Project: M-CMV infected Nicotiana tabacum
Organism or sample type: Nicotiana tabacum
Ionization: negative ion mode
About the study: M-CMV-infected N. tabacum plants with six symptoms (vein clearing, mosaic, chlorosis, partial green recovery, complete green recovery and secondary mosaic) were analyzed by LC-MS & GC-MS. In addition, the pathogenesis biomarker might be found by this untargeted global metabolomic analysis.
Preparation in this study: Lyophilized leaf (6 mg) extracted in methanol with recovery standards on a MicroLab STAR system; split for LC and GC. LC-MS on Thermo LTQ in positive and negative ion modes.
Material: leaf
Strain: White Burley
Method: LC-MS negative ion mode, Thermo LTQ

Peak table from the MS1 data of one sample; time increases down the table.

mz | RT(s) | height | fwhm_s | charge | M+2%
685.4 | 302 | 6.9e2 | 6 | - | -
564.4 | 302 | 6.7e2 | 9 | - | -
601.4 | 302 | 6.2e2 | 11 | - | -
588.5 | 302 | 5.7e2 | 9 | - | -
385.1 | 303 | 3.6e3 | 2 | - | -
474.8 | 303 | 2.3e3 | 2 | - | -
605.3 | 303 | 2.0e3 | 2 | - | -
707.4 | 303 | 1.8e3 | 3 | 1 | -
330.3 | 303 | 1.5e3 | 5 | - | -
930.0 | 303 | 1.5e3 | 4 | - | -
647.2 | 303 | 1.0e3 | 5 | - | -
525.5 | 303 | 8.7e2 | 6 | - | -
813.5 | 303 | 8.5e2 | 5 | - | -
581.4 | 303 | 7.7e2 | 10 | - | -
886.6 | 303 | 6.1e2 | 4 | - | -
797.2 | 303 | 6.1e2 | 6 | - | -
615.3 | 303 | 5.8e2 | 8 | - | -
593.1 | 303 | 4.1e3 | 5 | 1 | -
444.3 | 303 | 3.4e3 | 3 | - | -
223.2 | 303 | 2.9e3 | 3 | 1 | -
429.2 | 303 | 1.8e3 | 3 | - | -
305.3 | 303 | 1.6e3 | 4 | - | -
884.2 | 303 | 1.4e3 | 7 | - | -
565.3 | 303 | 1.2e3 | 8 | - | -
651.5 | 303 | 1.0e3 | 12 | - | -
705.4 | 303 | 9.7e2 | 3 | - | -
453.3 | 303 | 8.5e2 | 17 | - | -
952.6 | 303 | 7.8e2 | 4 | - | -
573.5 | 303 | 7.6e2 | 11 | - | -
686.6 | 303 | 7.5e2 | 3 | - | -
575.4 | 303 | 6.4e2 | 9 | - | -
616.7 | 303 | 6.1e2 | 4 | - | -
380.4 | 304 | 4.2e3 | 3 | - | -
432.2 | 304 | 4.0e3 | 2 | - | -
287.2 | 304 | 3.0e3 | 3 | - | -
280.4 | 304 | 2.8e3 | 3 | - | -
663.4 | 304 | 1.4e3 | 4 | - | -
440.4 | 304 | 1.3e3 | 7 | - | -
424.5 | 304 | 1.2e3 | 4 | - | -
515.4 | 304 | 1.1e3 | 9 | - | -
524.5 | 304 | 1.1e3 | 6 | - | -
402.3 | 304 | 9.6e2 | 12 | - | -
709.4 | 304 | 8.4e2 | 12 | - | -
712.5 | 304 | 7.9e2 | 9 | - | -
468.3 | 304 | 7.3e2 | 20 | - | -
658.7 | 304 | 7.2e2 | 6 | - | -
714.5 | 304 | 7.1e2 | 2 | - | -
247.1 | 304 | 2.0e3 | 3 | - | -
371.2 | 304 | 1.7e3 | 14 | - | -
523.4 | 304 | 1.5e3 | 2 | - | -
513.4 | 304 | 1.3e3 | 8 | - | -
354.4 | 304 | 9.5e2 | 13 | - | -
348.6 | 304 | 9.1e2 | 3 | - | -
561.2 | 304 | 8.1e2 | 6 | - | -
710.3 | 304 | 6.5e2 | 13 | - | -
461.3 | 305 | 1.6e3 | 7 | - | -
698.6 | 305 | 9.8e2 | 4 | - | -
628.4 | 305 | 9.4e2 | 8 | - | -
86.1 | 305 | 8.8e2 | 4 | - | -
374.3 | 305 | 7.6e2 | 17 | - | -
757.6 | 305 | 7.0e2 | 5 | - | -
483.2 | 305 | 3.8e3 | 3 | 1 | -
459.2 | 305 | 2.6e3 | 2 | - | -
178.2 | 305 | 1.9e3 | 4 | - | -
577.1 | 305 | 1.4e3 | 3 | - | -
469.4 | 305 | 1.4e3 | 8 | - | -
531.3 | 305 | 1.3e3 | 6 | - | -
681.5 | 305 | 9.1e2 | 5 | - | -
458.5 | 305 | 8.8e2 | 7 | - | -
530.5 | 305 | 8.7e2 | 9 | - | -
510.5 | 305 | 6.7e2 | 11 | - | -
511.3 | 305 | 6.5e2 | 3 | - | -
589.4 | 305 | 6.3e2 | 8 | - | -
689.5 | 305 | 5.8e2 | 2 | - | -
499.4 | 306 | 1.6e3 | 8 | - | -
514.4 | 306 | 1.4e3 | 5 | - | -
436.6 | 306 | 1.2e3 | 7 | - | -
434.2 | 306 | 1.1e3 | 7 | - | -
390.4 | 306 | 8.8e2 | 9 | - | -
936.5 | 306 | 7.8e2 | 7 | - | -
673.4 | 306 | 7.6e2 | 3 | - | -
743.3 | 306 | 7.4e2 | 5 | - | -
815.3 | 306 | 7.2e2 | 3 | - | -
486.6 | 306 | 6.7e2 | 6 | - | -
349.3 | 306 | 3.5e3 | 2 | 1 | -
285.3 | 306 | 3.4e3 | 3 | 1 | -
111.2 | 306 | 3.4e3 | 7 | - | -
791.5 | 306 | 2.4e3 | 3 | - | -
408.3 | 306 | 1.5e3 | 2 | - | -
869.5 | 306 | 1.4e3 | 6 | - | -
702.8 | 306 | 9.0e2 | 3 | - | -
470.4 | 306 | 8.4e2 | 9 | - | -
834.6 | 306 | 8.0e2 | 2 | 1 | -
643.6 | 306 | 7.9e2 | 11 | - | -
735.3 | 306 | 6.9e2 | 10 | - | -
217.1 | 306 | 5.8e2 | 5 | - | -
916.4 | 306 | 5.6e2 | 2 | - | -
545.3 | 307 | 2.1e3 | 2 | - | -
320.6 | 307 | 9.2e2 | 5 | - | -
664.8 | 307 | 8.6e2 | 3 | - | -
